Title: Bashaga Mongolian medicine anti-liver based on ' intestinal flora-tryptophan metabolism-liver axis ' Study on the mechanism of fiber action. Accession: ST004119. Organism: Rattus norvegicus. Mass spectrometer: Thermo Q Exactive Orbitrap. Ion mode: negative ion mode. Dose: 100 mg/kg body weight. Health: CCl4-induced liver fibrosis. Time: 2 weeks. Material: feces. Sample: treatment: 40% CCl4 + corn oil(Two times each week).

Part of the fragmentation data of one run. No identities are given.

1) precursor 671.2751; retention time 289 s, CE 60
79.956, 701 | 80.964, 10000 | 245.808, 390 | 466.181, 429

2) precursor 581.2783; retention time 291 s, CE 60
61.987, 2085 | 79.956, 8228 | 83.049, 1020 | 95.951, 1666 | 96.959, 10000 | 103.974, 998 | 113.849, 1227 | 139.183, 925 | 149.824, 1207 | 220.117, 1164 | 261.147, 1081

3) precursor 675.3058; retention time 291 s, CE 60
74.928, 7329 | 80.963, 10000 | 111.924, 9180 | 186.122, 8970 | 203.145, 7612

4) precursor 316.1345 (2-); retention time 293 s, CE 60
50.463, 645 | 51.275, 619 | 53.037, 753 | 53.105, 673 | 57.304, 724 | 75.910, 699 | 79.956, 6377 | 92.343, 4246 | 95.951, 3179 | 96.959, 10000 | 107.398, 690 | 121.213, 798 | 142.762, 823 | 356.653, 795 | 395.328, 781 | 536.745, 950 | 612.705, 1003

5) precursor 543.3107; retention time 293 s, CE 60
61.987, 10000 | 79.956, 406 | 96.958, 1893 | 128.016, 438 | 261.256, 444

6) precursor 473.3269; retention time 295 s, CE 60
71.011, 5552 | 73.028, 8442 | 96.958, 10000 | 210.985, 5752 | 225.895, 5791 | 302.058, 5640 | 322.951, 5923

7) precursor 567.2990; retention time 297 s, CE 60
61.987, 1710 | 74.007, 369 | 79.956, 5669 | 80.964, 552 | 92.939, 463 | 93.980, 421 | 95.951, 1891 | 96.959, 10000 | 109.054, 446 | 110.873, 414 | 125.150, 430 | 228.884, 523 | 289.107, 441 | 441.225, 471 | 521.067, 555

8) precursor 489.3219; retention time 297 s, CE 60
79.955, 1382 | 83.049, 10000 | 94.934, 1495 | 210.047, 1642

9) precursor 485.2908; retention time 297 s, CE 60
52.905, 1562 | 54.024, 1597 | 61.987, 10000 | 94.106, 1697 | 96.958, 7832 | 181.232, 1750 | 385.816, 1947 | 447.279, 3086

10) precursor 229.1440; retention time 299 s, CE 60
67.642, 4121 | 74.274, 3342 | 78.245, 3916 | 78.504, 3726 | 81.828, 4250 | 92.340, 5791 | 92.345, 10000 | 126.904, 4302 | 154.680, 4773 | 174.632, 4280

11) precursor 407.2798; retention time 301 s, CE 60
69.033, 2157 | 71.049, 1081 | 79.956, 2620 | 80.964, 10000 | 96.959, 1281 | 96.991, 960 | 119.097, 952 | 160.133, 1025 | 203.863, 1240 | 319.767, 1116 | 390.225, 1331 | 403.166, 1312 | 407.278, 6699

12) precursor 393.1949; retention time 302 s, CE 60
79.956, 2920 | 80.964, 10000 | 96.959, 3501 | 98.029, 517 | 154.107, 621

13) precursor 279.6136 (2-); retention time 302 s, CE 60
58.164, 433 | 67.942, 386 | 73.504, 506 | 76.975, 425 | 79.956, 7788 | 80.963, 637 | 91.898, 444 | 92.339, 585 | 92.344, 1316 | 96.959, 10000 | 122.537, 403 | 122.892, 585 | 126.904, 3396 | 365.702, 425 | 419.026, 447

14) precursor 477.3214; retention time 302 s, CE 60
61.987, 10000 | 89.034, 8018 | 91.032, 8936 | 143.842, 9888 | 225.004, 9751

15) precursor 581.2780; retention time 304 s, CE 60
61.987, 1426 | 79.956, 10000 | 80.964, 2380 | 96.959, 9668 | 288.801, 667 | 521.042, 861

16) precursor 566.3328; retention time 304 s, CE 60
61.987, 10000 | 62.916, 210 | 79.956, 1119 | 96.959, 1337 | 106.107, 243 | 324.095, 263

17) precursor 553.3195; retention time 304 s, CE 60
61.987, 2006 | 78.957, 502 | 79.956, 3179 | 81.952, 474 | 95.951, 2106 | 96.959, 10000 | 174.908, 466 | 181.154, 538 | 238.281, 537 | 299.210, 607 | 399.748, 589

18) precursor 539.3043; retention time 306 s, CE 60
61.987, 1512 | 79.956, 1593 | 84.922, 319 | 96.959, 10000 | 218.275, 344 | 225.207, 346 | 238.901, 330 | 333.162, 321 | 442.467, 317 | 492.489, 380

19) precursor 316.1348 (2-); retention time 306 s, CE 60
53.782, 1348 | 70.938, 1359 | 79.956, 6445 | 92.342, 3088 | 96.959, 10000 | 101.012, 1731 | 159.221, 1525 | 196.242, 1715

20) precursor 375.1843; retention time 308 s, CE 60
79.956, 10000 | 80.964, 7637 | 94.084, 722 | 144.059, 657 | 183.930, 516

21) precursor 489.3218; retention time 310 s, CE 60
60.081, 8281 | 64.084, 9277 | 84.864, 10000 | 128.876, 8433 | 198.905, 9116 | 461.838, 9863

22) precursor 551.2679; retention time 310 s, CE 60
61.987, 681 | 63.065, 356 | 79.956, 10000 | 80.964, 1300 | 81.888, 299 | 83.049, 1772 | 95.951, 3179 | 96.959, 6597 | 127.066, 333 | 147.887, 330 | 163.005, 585 | 276.170, 347 | 432.747, 401 | 521.141, 579

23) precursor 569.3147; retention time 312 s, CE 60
51.029, 464 | 52.993, 484 | 61.987, 3452 | 79.956, 3853 | 80.964, 1350 | 96.959, 10000 | 188.198, 603 | 357.068, 684 | 382.144, 692 | 423.292, 698

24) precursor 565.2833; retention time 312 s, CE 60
61.987, 4385 | 72.091, 597 | 79.956, 7974 | 95.951, 2578 | 96.959, 10000 | 163.850, 687 | 167.069, 633 | 353.982, 648 | 477.698, 654 | 556.546, 706

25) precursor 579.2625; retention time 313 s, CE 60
79.956, 10000 | 80.963, 384 | 83.049, 2239 | 95.951, 3584 | 96.959, 4714 | 143.153, 222 | 163.006, 1146 | 325.315, 217 | 517.262, 269 | 572.202, 247 | 579.262, 388

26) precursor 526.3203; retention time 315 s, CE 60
61.987, 9106 | 79.956, 9443 | 96.958, 10000 | 224.829, 4678 | 269.972, 5347 | 301.818, 5396 | 354.836, 4824 | 503.586, 5454

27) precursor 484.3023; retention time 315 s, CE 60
61.987, 10000

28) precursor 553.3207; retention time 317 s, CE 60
55.038, 240 | 61.987, 606 | 79.956, 10000 | 95.951, 2317 | 96.959, 5054 | 472.663, 313

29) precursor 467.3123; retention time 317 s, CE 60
57.033, 3977 | 58.028, 10000 | 62.898, 1855 | 79.956, 3540 | 82.996, 1953 | 153.028, 2090 | 153.118, 2078 | 156.004, 2068 | 238.873, 2308

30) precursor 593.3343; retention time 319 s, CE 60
83.451, 3813 | 88.163, 2822 | 92.339, 10000 | 92.345, 7959 | 168.035, 3760

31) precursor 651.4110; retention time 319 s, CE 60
51.806, 2299 | 53.703, 1954 | 56.645, 2096 | 62.279, 1848 | 68.398, 2103 | 75.157, 2382 | 80.218, 2101 | 92.340, 10000 | 92.346, 4836 | 97.036, 2252 | 115.699, 2225 | 166.304, 2384 | 339.650, 2617

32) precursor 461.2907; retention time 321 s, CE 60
52.063, 8984 | 123.161, 8550 | 134.123, 9609 | 146.872, 9668 | 313.991, 9385 | 397.327, 10000

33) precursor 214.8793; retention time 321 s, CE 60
61.987, 5518 | 122.893, 10000 | 144.008, 542

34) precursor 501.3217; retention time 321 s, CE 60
61.987, 10000 | 65.895, 1071 | 96.959, 1633 | 455.707, 1500 | 501.322, 6265

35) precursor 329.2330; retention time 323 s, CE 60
55.573, 3943 | 56.452, 3477 | 59.414, 4084 | 72.437, 4365 | 83.213, 4609 | 83.679, 4248 | 90.782, 4124 | 92.339, 4888 | 92.344, 10000 | 95.428, 4175 | 193.924, 4119 | 204.520, 4944

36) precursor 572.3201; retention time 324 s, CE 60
61.987, 10000 | 81.648, 329 | 92.339, 809 | 92.345, 1014 | 98.144, 365 | 136.236, 363 | 310.055, 355 | 547.252, 398

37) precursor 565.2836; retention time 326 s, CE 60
78.971, 734 | 79.956, 6665 | 80.964, 701 | 95.951, 1282 | 96.958, 10000 | 143.906, 674 | 425.077, 627 | 540.028, 645

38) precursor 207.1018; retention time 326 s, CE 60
61.987, 10000 | 77.073, 623 | 81.033, 847 | 149.061, 1139

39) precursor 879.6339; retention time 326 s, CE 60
62.965, 6606 | 73.971, 7822 | 278.792, 8257 | 284.321, 10000 | 286.350, 9531 | 401.687, 9722 | 787.959, 9751 | 833.451, 9155

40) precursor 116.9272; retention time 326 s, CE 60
53.716, 314 | 63.318, 313 | 66.691, 312 | 67.807, 324 | 84.748, 314 | 99.924, 10000 | 100.924, 792 | 116.927, 1855
